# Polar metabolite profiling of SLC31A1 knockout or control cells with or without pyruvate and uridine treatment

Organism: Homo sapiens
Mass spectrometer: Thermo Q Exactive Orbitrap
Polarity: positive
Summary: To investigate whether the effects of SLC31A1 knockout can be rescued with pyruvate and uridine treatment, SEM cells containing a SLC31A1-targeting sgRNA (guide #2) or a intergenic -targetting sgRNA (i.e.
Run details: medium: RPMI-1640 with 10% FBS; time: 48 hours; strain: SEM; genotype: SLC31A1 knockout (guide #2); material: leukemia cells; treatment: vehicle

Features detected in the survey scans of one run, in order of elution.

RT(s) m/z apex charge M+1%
1101 684.707 6.5e4 - -
1101 178.123 5.7e4 - -
1101 474.847 5.4e4 - -
1101 144.908 5.0e4 - -
1101 414.845 5.0e4 - -
1101 210.196 5.0e4 - -
1101 81.045 4.9e4 - -
1101 458.809 4.6e4 - -
1101 452.800 4.5e4 - -
1101 474.783 4.3e4 - -
1101 682.760 3.7e4 - -
1103 328.865 3.3e5 - -
1103 80.954 3.0e5 - -
1103 496.830 2.8e5 - -
1103 412.846 2.4e5 - -
1103 240.886 1.8e5 - -
1103 472.785 1.6e5 - -
1103 534.760 1.4e5 - -
1103 702.745 1.3e5 - -
1103 164.897 1.3e5 - -
1103 534.786 1.3e5 - -
1103 680.762 1.2e5 - -
1103 160.893 1.2e5 - -
1103 144.935 1.1e5 - -
1103 640.746 1.1e5 - -
1103 144.880 9.4e4 - -
1103 196.938 9.4e4 - -
1103 300.810 9.0e4 - -
1103 932.711 7.0e4 - -
1103 848.724 6.8e4 - -
1103 786.726 6.4e4 - -
1103 122.945 6.1e4 - -
1103 185.923 6.1e4 - -
1103 678.699 5.8e4 - -
1103 399.249 5.7e4 - -
1103 658.783 5.6e4 - -
1103 251.185 5.4e4 - -
1103 576.801 4.9e4 - -
1103 722.664 4.6e4 - -
1103 742.764 4.5e4 - -
1103 830.693 4.1e4 - -
1103 490.822 4.0e4 - -
1103 246.881 3.9e4 - -
1103 536.759 3.8e4 - -
1103 812.655 3.6e4 - -
1103 582.809 3.4e4 - -
1103 620.762 3.3e4 - -
1103 324.855 3.0e4 - -
1104 118.086 4.0e5 - -
1104 202.892 3.5e5 - -
1104 558.828 2.7e5 - -
1104 244.883 2.3e5 - -
1104 450.803 1.9e5 - -
1104 600.731 1.7e5 - -
1104 596.785 1.6e5 - -
1104 344.839 1.5e5 - -
1104 160.896 1.4e5 - -
1104 430.792 1.2e5 - -
1104 764.742 9.6e4 - -
1104 496.765 9.5e4 - -
1104 352.844 9.2e4 - -
1104 578.748 9.1e4 - -
1104 306.882 7.9e4 - -
1104 572.739 6.6e4 - -
1104 594.722 6.5e4 - -
1104 886.681 6.0e4 - -
1104 330.864 6.0e4 - -
1104 160.847 5.8e4 - -
1104 498.828 5.8e4 - -
1104 75.100 5.8e4 - -
1104 222.917 5.4e4 - -
1104 137.071 4.7e4 - -
1104 948.680 4.2e4 - -
1104 602.729 4.0e4 - -
1104 618.699 3.6e4 - -
1104 698.735 3.4e4 - -
1104 158.081 3.3e4 - -
1106 366.820 3.2e5 - -
1106 96.928 2.5e5 - -
1106 185.092 2.1e5 - -
1106 574.802 1.9e5 - -
1106 512.804 1.8e5 - -
1106 618.764 1.2e5 - -
1106 696.736 8.6e4 - -
1106 172.152 8.0e4 - -
1106 550.735 7.9e4 - -
1106 155.081 6.6e4 - -
1106 384.792 4.9e4 - -
1106 656.694 4.3e4 - -
1106 114.055 4.0e4 - -
1106 796.687 3.8e4 - -
1106 846.661 3.5e4 - -
1106 129.066 3.4e4 - -
1106 160.060 3.3e4 - -
1107 298.813 3.4e5 - -
1107 324.829 2.5e5 - -
1107 510.741 1.9e5 - -
1107 444.769 1.7e5 - -
1107 428.820 1.6e5 - -
1107 260.857 1.6e5 - -
1107 382.794 1.3e5 - -
1107 488.759 9.9e4 - -
1107 718.719 9.7e4 - -
1107 616.701 8.2e4 - -
1107 528.778 8.0e4 - -
1107 74.060 7.9e4 - -
1107 656.721 6.9e4 - -
1107 368.818 6.6e4 - -
1107 734.694 5.8e4 - -
1107 632.675 5.6e4 - -
1107 180.871 5.2e4 - -
1107 144.937 5.1e4 - -
1107 514.802 4.4e4 - -
1107 864.698 4.3e4 - -
1107 148.060 4.2e4 - -
1107 346.837 4.0e4 - -
1107 90.055 3.9e4 - -
1107 762.680 3.8e4 - -
1107 500.869 3.7e4 - -
1107 610.692 3.6e4 - -
1107 159.149 3.6e4 - -
1107 530.777 3.3e4 - -
1107 302.901 3.2e4 - -
1107 232.841 3.0e4 - -
1107 146.980 3.0e4 - -
1109 338.804 2.7e5 - -
1109 404.776 2.4e5 - -
1109 218.866 1.1e5 - -
1109 466.777 8.8e4 - -
1109 590.777 8.5e4 - -
1109 612.755 8.1e4 - -
1109 340.803 7.8e4 - -
1109 444.794 6.9e4 - -
1109 550.760 6.8e4 - -
1109 634.738 6.8e4 - -
1109 202.918 6.6e4 - -
1109 512.739 5.5e4 - -
1109 700.681 5.2e4 - -
1109 160.955 5.2e4 - -
1109 420.750 4.9e4 - -
1109 964.655 4.2e4 - -
1109 818.675 4.0e4 - -
1109 262.855 3.9e4 - -
1109 756.670 3.6e4 - -
1109 552.733 3.6e4 - -
1109 217.106 3.0e4 - -
1109 784.662 3.0e4 - -
1110 740.702 6.2e4 - -
1110 446.767 5.7e4 - -
1110 354.779 5.7e4 - -
1110 712.709 3.8e4 - -
1112 526.715 7.7e4 - -
1112 406.774 6.5e4 - -
1112 460.743 5.1e4 - -
1112 269.099 4.5e4 - -
1112 177.879 4.3e4 - -
1113 123.055 1.4e5 - -
1113 228.196 1.3e5 - -
1113 138.919 6.1e4 - -
1113 360.813 5.3e4 - -
1113 802.700 5.1e4 - -
1113 650.712 4.7e4 - -
1113 694.674 3.8e4 - -
1113 170.118 3.6e4 - -
1113 504.733 3.5e4 - -
1113 294.226 3.2e4 - -
1113 212.912 2.9e4 - -
1113 228.232 2.9e4 - -
1115 187.126 1.8e5 - -
1115 226.180 1.1e5 - -
1115 144.975 5.6e4 - -
1116 172.133 1.0e5 - -
1116 315.174 3.9e4 - -
1118 191.128 1.4e5 - -
1118 156.945 7.0e4 - -
1118 177.066 3.7e4 - -
1118 309.226 2.9e4 - -
1121 116.071 3.3e4 - -
1124 114.066 3.0e4 - -
1127 128.949 8.8e4 - -
1127 167.154 3.5e4 - -
1129 155.045 5.3e4 - -
1129 436.840 3.1e4 - -
1129 159.186 3.1e4 - -
1130 208.154 4.3e4 - -
1130 854.733 3.4e4 - -
1130 814.718 3.0e4 - -
1130 176.092 2.9e4 - -
1132 674.741 5.5e4 - -
1132 101.060 5.4e4 - -
1132 130.142 3.6e4 - -
1132 938.721 3.5e4 - -
1133 670.800 7.4e4 - -
1133 486.864 6.8e4 - -
1133 676.804 3.7e4 - -
1133 128.993 3.1e4 - -
1135 402.881 1.2e5 - -
1135 552.811 8.6e4 - -
1135 692.778 5.9e4 - -
1135 608.776 5.4e4 - -
